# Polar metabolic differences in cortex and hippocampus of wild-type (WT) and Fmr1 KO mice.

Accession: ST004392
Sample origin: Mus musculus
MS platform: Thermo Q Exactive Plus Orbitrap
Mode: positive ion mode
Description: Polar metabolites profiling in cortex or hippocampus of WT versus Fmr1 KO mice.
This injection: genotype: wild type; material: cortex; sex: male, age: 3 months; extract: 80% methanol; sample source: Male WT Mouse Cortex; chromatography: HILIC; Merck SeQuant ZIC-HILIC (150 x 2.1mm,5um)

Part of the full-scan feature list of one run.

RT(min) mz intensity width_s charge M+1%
4.88 284.294 7.9e4 19 - -
4.88 126.091 7.9e4 52 - -
4.88 551.318 7.0e4 17 - -
4.88 140.082 6.4e4 35 - -
4.88 404.217 5.6e4 12 - -
4.90 267.058 2.6e5 17 - -
4.90 120.085 2.1e5 17 - -
4.90 298.114 1.8e5 20 - -
4.90 231.170 1.7e5 23 - -
4.90 308.091 1.7e5 16 - -
4.90 175.108 1.6e5 26 - -
4.90 126.022 1.3e5 23 - -
4.90 121.078 1.3e5 13 - -
4.90 430.302 1.2e5 22 - -
4.90 186.076 1.1e5 59 - -
4.90 168.032 1.0e5 19 - -
4.90 119.069 9.4e4 17 - -
4.90 166.077 8.6e4 22 - -
4.90 227.102 7.7e4 13 - -
4.90 479.051 6.9e4 17 - -
4.90 79.055 6.4e4 17 - -
4.90 200.092 6.0e4 13 - -
4.90 271.143 5.9e4 13 - -
4.90 324.216 5.2e4 30 - -
4.93 86.060 6.2e5 33 - -
4.93 144.066 5.6e5 36 - -
4.93 181.053 2.6e5 19 - -
4.93 301.139 1.7e5 25 - -
4.93 456.065 1.6e5 17 - -
4.93 688.155 1.5e5 59 - -
4.93 93.070 1.4e5 17 - -
4.93 401.250 1.2e5 23 - -
4.93 215.048 1.2e5 27 - -
4.93 193.095 1.1e5 32 - -
4.93 371.032 1.1e5 19 - -
4.93 502.334 1.1e5 34 - -
4.93 383.130 9.9e4 36 - -
4.93 519.114 9.6e4 10 - -
4.93 454.119 9.4e4 17 - -
4.93 120.090 8.8e4 22 - -
4.93 227.970 7.9e4 12 - -
4.93 96.008 7.8e4 10 - -
4.93 161.096 7.8e4 63 - -
4.93 298.096 5.1e4 19 - -
4.95 138.043 3.4e5 6 - -
4.95 245.077 2.3e5 19 - -
4.95 362.085 1.4e5 19 - -
4.95 269.074 1.3e5 10 - -
4.95 283.128 1.2e5 27 - -
4.95 140.071 1.1e5 42 - -
4.95 223.996 1.1e5 23 - -
4.95 339.163 1.0e5 22 - -
4.95 784.733 1.0e5 32 - -
4.95 449.009 8.5e4 17 - -
4.95 338.341 6.4e4 19 - -
4.97 302.124 4.9e5 14 - -
4.97 468.066 1.0e5 17 - -
4.97 346.160 9.5e4 25 - -
4.97 374.105 8.6e4 27 - -
4.97 368.142 7.7e4 27 - -
4.97 201.087 6.6e4 22 - -
4.97 229.118 5.7e4 10 - -
5.00 202.014 2.0e5 19 - -
5.00 330.059 1.7e5 32 - -
5.00 156.077 7.3e4 37 - -
5.02 112.076 1.0e5 45 - -
5.02 219.174 7.1e4 45 - -
5.02 152.038 6.9e4 23 - -
5.02 118.091 6.5e4 12 - -
5.02 256.064 6.1e4 16 - -
5.05 122.081 3.3e5 45 - -
5.05 190.107 3.1e5 72 - -
5.05 284.196 2.3e5 70 - -
5.05 73.077 2.2e5 11 - -
5.05 289.040 1.5e5 26 - -
5.05 72.045 1.2e5 49 - -
5.05 142.063 7.1e4 7 - -
5.07 139.098 5.3e5 9 - -
5.07 129.102 2.8e5 33 - -
5.07 269.124 1.8e5 39 - -
5.07 142.123 7.5e4 12 - -
5.07 107.071 7.5e4 26 - -
5.07 286.237 7.3e4 34 - -
5.07 159.157 6.7e4 19 - -
5.07 302.134 6.4e4 14 - -
5.09 383.217 9.0e4 19 - -
5.12 89.079 2.0e5 60 - -
5.12 240.109 1.9e5 26 - -
5.12 137.056 1.9e5 21 - -
5.12 182.165 1.4e5 131 - -
5.12 120.066 1.4e5 27 - -
5.12 120.102 1.2e5 32 - -
5.12 172.146 6.4e4 14 - -
5.12 180.102 4.8e4 9 - -
5.14 228.098 3.7e5 17 - -
5.14 283.140 3.4e5 40 - -
5.14 96.081 2.7e5 147 - -
5.14 111.044 1.2e5 58 - -
5.14 83.050 8.0e4 43 - -
5.14 172.133 5.3e4 14 - -
5.17 137.053 5.8e5 13 - -
5.17 114.092 5.5e5 33 - -
5.17 110.035 4.9e5 19 - -
5.17 119.035 4.2e5 11 - -
5.17 139.061 3.8e5 19 - -
5.17 137.029 2.1e5 14 - -
5.17 94.040 1.7e5 19 - -
5.17 127.123 1.3e5 20 - -
5.17 241.179 8.0e4 16 - -
5.17 122.071 7.3e4 80 - -
5.17 316.102 7.2e4 32 - -
5.17 171.109 7.1e4 16 - -
5.17 601.334 6.2e4 17 - -
5.19 652.255 2.3e5 14 - -
5.19 122.035 2.0e5 14 - -
5.19 273.084 1.8e5 19 - -
5.19 133.101 9.8e4 46 - -
5.19 364.136 9.6e4 10 - -
5.19 128.954 7.4e4 23 - -
5.21 146.980 6.6e5 9 - -
5.21 102.092 3.2e5 36 - -
5.21 103.956 3.1e5 7 - -
5.21 102.055 2.2e5 27 - -
5.21 714.422 2.2e5 13 - -
5.21 682.039 1.5e5 26 - -
5.21 328.096 1.1e5 33 - -
5.21 164.038 8.6e4 34 - -
5.21 232.169 5.4e4 14 - -
5.24 102.128 1.6e5 148 - -
5.24 258.108 1.2e5 16 - -
5.24 373.321 9.8e4 215 - -
5.24 334.113 9.7e4 27 - -
5.24 455.188 8.0e4 14 - -
5.24 208.098 7.4e4 10 - -
5.24 115.095 6.9e4 21 - -
5.24 131.053 6.8e4 9 - -
5.24 134.118 6.3e4 13 - -
5.26 145.049 5.3e5 11 - -
5.26 204.138 3.2e5 13 - -
5.26 789.361 2.3e5 14 - -
5.26 152.071 2.2e5 33 - -
5.26 174.076 1.4e5 42 - -
5.26 160.025 1.2e5 21 - -
5.26 209.092 1.1e5 13 - -
5.26 316.284 8.9e4 45 - -
5.29 652.387 2.8e5 13 - -
5.29 169.097 1.8e5 21 - -
5.29 149.100 1.3e5 20 - -
5.29 256.097 1.2e5 16 - -
5.29 176.066 1.2e5 17 - -
5.31 243.170 3.9e5 30 - -
5.31 181.010 2.1e5 20 - -
5.31 114.111 1.8e5 90 - -
5.31 89.071 9.0e4 57 - -
5.31 229.118 7.6e4 11 - -
5.31 205.115 5.9e4 9 - -
5.31 196.181 5.3e4 9 - -
5.33 714.182 1.0e5 16 - -
5.33 160.097 8.9e4 36 - -
5.33 175.131 6.5e4 29 - -
5.36 417.376 1.2e5 30 - -
5.36 157.170 5.6e4 9 - -
5.38 502.410 7.0e4 17 - -
5.38 134.106 6.2e4 16 - -
5.40 204.088 1.4e5 11 - -
5.40 171.100 1.1e5 62 - -
5.43 204.136 7.0e5 21 1 21
5.43 204.107 4.3e5 27 - -
5.43 689.157 6.9e4 10 - -
5.45 204.154 4.1e5 11 - -
5.45 144.982 3.7e5 10 - -
5.45 76.076 3.4e5 16 - -
5.45 228.084 9.8e4 20 - -
5.45 124.076 5.1e4 9 - -
5.48 210.196 1.6e5 21 - -
5.48 140.126 1.3e5 16 - -
5.48 143.154 9.8e4 46 - -
5.48 146.053 8.7e4 19 - -
5.48 120.089 4.8e4 13 - -
5.50 204.095 3.9e5 7 - -
5.50 241.079 3.1e5 27 - -
5.50 204.030 1.9e5 11 - -
5.50 204.147 1.5e5 11 - -
5.50 204.159 1.0e5 16 - -
5.52 204.144 2.3e5 19 - -
5.52 243.185 1.9e5 13 - -
5.52 186.113 1.3e5 17 - -
5.52 144.138 1.1e5 134 - -
5.52 407.238 1.0e5 13 - -
5.55 204.110 7.1e5 19 1 20
5.55 204.104 2.2e5 14 - -
5.55 121.072 1.5e5 16 - -
5.55 117.102 9.3e4 80 - -
5.57 76.076 4.4e5 13 - -
5.57 110.060 5.7e4 6 - -
5.57 159.157 5.6e4 20 - -
5.59 279.093 6.7e5 6 - -
5.59 146.980 4.1e5 19 - -
5.59 156.042 3.8e5 14 - -
5.59 115.123 3.4e5 203 - -
5.59 328.136 3.3e5 30 - -
5.59 321.202 2.2e5 16 - -
5.59 172.112 1.9e5 13 - -
5.59 156.158 1.8e5 9 - -
5.59 98.072 9.4e4 24 - -
5.62 750.042 3.8e5 10 - -
5.62 127.016 3.0e5 226 - -
5.62 502.158 2.7e5 29 1 22
5.62 714.322 2.5e5 17 - -
5.62 430.156 9.4e4 13 - -
5.62 112.095 8.3e4 24 - -
5.62 178.036 8.2e4 11 - -
5.62 183.074 7.5e4 20 - -
5.64 652.298 5.7e5 9 - -
5.64 116.071 5.5e5 44 - -
5.64 204.101 2.3e5 11 - -
5.64 89.060 7.2e4 26 - -
5.64 113.060 7.1e4 14 - -
5.64 314.269 5.1e4 9 - -
5.67 137.040 5.0e5 10 - -
5.67 184.081 2.1e5 217 - -
5.67 184.181 1.4e5 101 - -
5.67 577.124 7.6e4 20 - -
5.67 83.050 5.4e4 11 - -
5.69 681.995 2.9e5 37 - -
5.69 137.037 2.5e5 16 - -
5.69 576.128 2.2e5 24 - -
5.69 137.062 2.0e5 10 - -
5.69 833.268 1.6e5 14 - -
5.69 509.160 1.3e5 20 - -
5.69 567.136 1.2e5 6 - -
5.69 233.113 1.0e5 44 - -
5.69 277.062 7.9e4 13 - -
5.71 714.232 3.0e5 29 - -
5.71 275.160 1.8e5 20 - -
5.71 137.033 1.5e5 17 - -
5.71 529.168 1.3e5 17 - -
5.71 359.240 1.1e5 33 - -
5.71 118.128 8.2e4 22 - -
5.74 118.082 6.0e5 17 - -
5.74 150.056 3.1e5 11 - -
5.74 313.052 1.8e5 34 - -
5.74 212.091 1.5e5 9 - -
5.74 443.152 1.3e5 19 - -
5.74 152.057 1.2e5 13 - -
5.74 357.188 7.7e4 13 - -
5.76 119.083 3.7e5 24 - -
5.76 309.041 3.6e5 32 - -
5.76 624.995 2.0e5 11 - -
5.76 681.767 1.8e5 19 - -
5.76 382.147 1.5e5 29 - -
5.76 310.095 1.4e5 13 - -
5.76 581.132 1.1e5 24 - -
5.76 202.071 1.1e5 14 - -
5.76 174.113 9.1e4 10 - -
5.76 156.077 8.1e4 14 - -
5.78 184.064 6.0e5 13 - -
5.78 110.035 4.9e5 22 - -
5.78 314.146 4.9e5 23 - -
5.78 235.165 2.4e5 11 - -
5.78 270.085 1.6e5 23 - -
5.78 105.037 9.3e4 14 - -
5.78 241.102 7.9e4 9 - -
5.81 538.172 3.6e5 19 - -
5.81 188.092 1.4e5 29 - -
5.81 261.088 1.3e5 23 - -
5.81 240.109 1.2e5 16 - -
5.83 175.071 6.6e5 20 - -
5.83 118.090 6.0e5 22 1 15
5.83 87.027 4.2e5 20 - -
5.83 372.151 1.7e5 22 - -
5.83 137.057 1.7e5 17 - -
5.83 106.087 1.2e5 27 - -
5.83 136.993 1.2e5 19 - -
5.83 164.038 1.1e5 23 - -
5.83 118.045 9.9e4 17 - -
5.83 140.068 9.9e4 19 - -
5.83 134.031 9.1e4 13 - -
5.83 105.074 7.0e4 16 - -
5.86 144.982 6.9e5 6 - -
5.86 137.053 4.5e5 20 - -
5.86 652.255 3.6e5 10 - -
5.86 714.278 3.4e5 10 - -
5.86 118.092 3.3e5 22 - -
5.86 625.287 3.0e5 16 - -
5.86 151.058 2.5e5 16 - -
5.86 342.177 1.3e5 22 - -
5.86 348.170 1.2e5 27 - -
5.86 359.103 1.1e5 14 - -
5.86 213.094 9.8e4 68 - -
5.88 652.430 3.4e5 16 - -
5.88 479.149 2.9e5 27 - -
5.88 682.131 2.5e5 13 - -
5.88 542.329 2.1e5 27 - -
5.88 94.040 1.2e5 19 - -
5.88 293.075 1.1e5 20 - -
5.88 171.100 1.0e5 66 - -
5.90 750.092 3.6e5 19 - -
5.90 682.040 2.6e5 39 - -
5.90 271.093 1.7e5 19 - -
5.90 147.169 9.0e4 43 - -
5.90 89.071 8.6e4 10 - -
5.90 292.066 7.4e4 27 - -
5.93 102.055 6.4e5 22 - -
5.93 126.066 5.4e5 19 - -
5.93 652.343 4.9e5 14 - -
5.93 258.108 3.2e5 22 - -
5.93 150.065 2.1e5 20 - -
5.93 714.518 1.7e5 13 - -
5.93 151.055 1.4e5 17 - -
5.93 843.795 1.4e5 7 - -
5.95 159.092 4.0e5 17 - -
5.95 144.081 3.0e5 19 - -
5.95 194.085 2.7e5 88 - -
5.95 132.081 2.3e5 20 - -
5.95 176.128 1.1e5 17 - -
5.95 153.057 9.7e4 13 - -
5.98 147.076 2.9e5 26 - -
5.98 83.061 2.6e5 42 - -
5.98 170.060 1.7e5 14 - -
5.98 714.565 1.2e5 10 - -
5.98 133.101 7.3e4 20 - -
6.00 146.060 6.6e5 19 - -
6.00 118.065 3.8e5 22 - -
6.00 178.086 2.0e5 20 - -
6.00 284.160 1.0e5 29 - -
6.00 80.050 9.1e4 53 - -
6.02 129.066 7.0e5 23 - -
6.02 534.155 2.9e5 14 - -
6.02 681.903 2.6e5 16 - -
6.02 322.187 2.5e5 23 - -
6.02 652.169 2.0e5 36 - -
6.02 227.043 1.6e5 29 - -
6.02 214.099 1.5e5 64 - -
6.02 249.061 1.3e5 12 - -
6.02 194.102 1.1e5 35 - -
6.02 116.107 8.0e4 49 - -
6.05 171.076 5.7e5 26 - -
6.05 227.079 2.5e5 13 - -
6.05 682.086 1.8e5 16 - -
6.05 190.084 7.1e4 9 - -
6.07 239.139 4.6e5 77 - -
6.07 652.300 2.7e5 13 - -
6.07 234.145 2.6e5 19 - -
6.07 131.162 1.0e5 39 - -
6.07 172.170 8.7e4 39 - -
6.07 246.108 7.9e4 23 - -
6.10 184.060 5.7e5 33 - -
6.10 367.143 3.5e5 26 1 22
6.10 294.181 2.6e5 33 - -
6.10 161.092 9.9e4 35 - -
6.10 279.101 7.8e4 17 - -
6.12 166.086 3.9e5 26 - -
6.12 156.065 2.0e5 22 - -
6.12 143.082 1.8e5 27 - -
6.12 176.038 1.4e5 22 - -
6.12 231.000 1.2e5 33 - -
6.12 266.102 1.1e5 19 - -
6.12 365.128 1.0e5 30 - -
6.12 91.030 9.9e4 49 - -
6.12 175.108 9.6e4 16 - -
6.12 101.071 8.4e4 25 - -
6.15 156.042 5.0e5 6 - -
6.15 162.112 3.8e5 9 - -
6.15 162.022 3.3e5 30 - -
6.15 225.131 2.6e5 61 - -
6.15 183.186 2.4e5 6 - -
6.15 168.069 2.3e5 9 - -
6.15 73.077 2.0e5 4 - -
6.15 94.066 2.0e5 20 - -
6.15 158.083 1.7e5 4 - -
6.15 243.186 1.4e5 9 - -
6.15 176.011 1.3e5 6 - -
6.15 143.118 1.2e5 23 - -
6.15 114.128 1.0e5 13 - -
6.15 246.079 9.5e4 26 - -
6.15 128.954 9.3e4 9 - -
6.15 100.051 8.7e4 14 - -
6.15 89.060 7.5e4 19 - -
6.15 89.071 6.7e4 26 - -
6.15 157.097 6.4e4 25 - -
6.17 114.092 5.9e5 160 - -
6.17 159.100 1.6e5 52 - -
6.17 112.046 1.5e5 17 - -
6.17 227.064 1.2e5 20 - -
6.17 117.103 1.0e5 14 - -
6.17 112.087 8.7e4 38 - -
6.17 125.108 7.3e4 36 - -
6.19 119.086 5.6e5 76 - -
6.19 148.060 3.7e5 23 - -
6.19 106.050 2.8e5 20 - -
6.19 199.063 2.5e5 16 - -
6.19 112.047 2.3e5 17 - -
6.19 205.082 1.6e5 20 - -
6.19 119.016 1.6e5 16 - -
6.19 201.030 1.1e5 19 - -
6.19 132.089 9.4e4 16 - -
6.19 283.116 5.9e4 17 - -
6.22 150.077 5.6e5 19 - -
6.22 95.024 2.5e5 22 - -
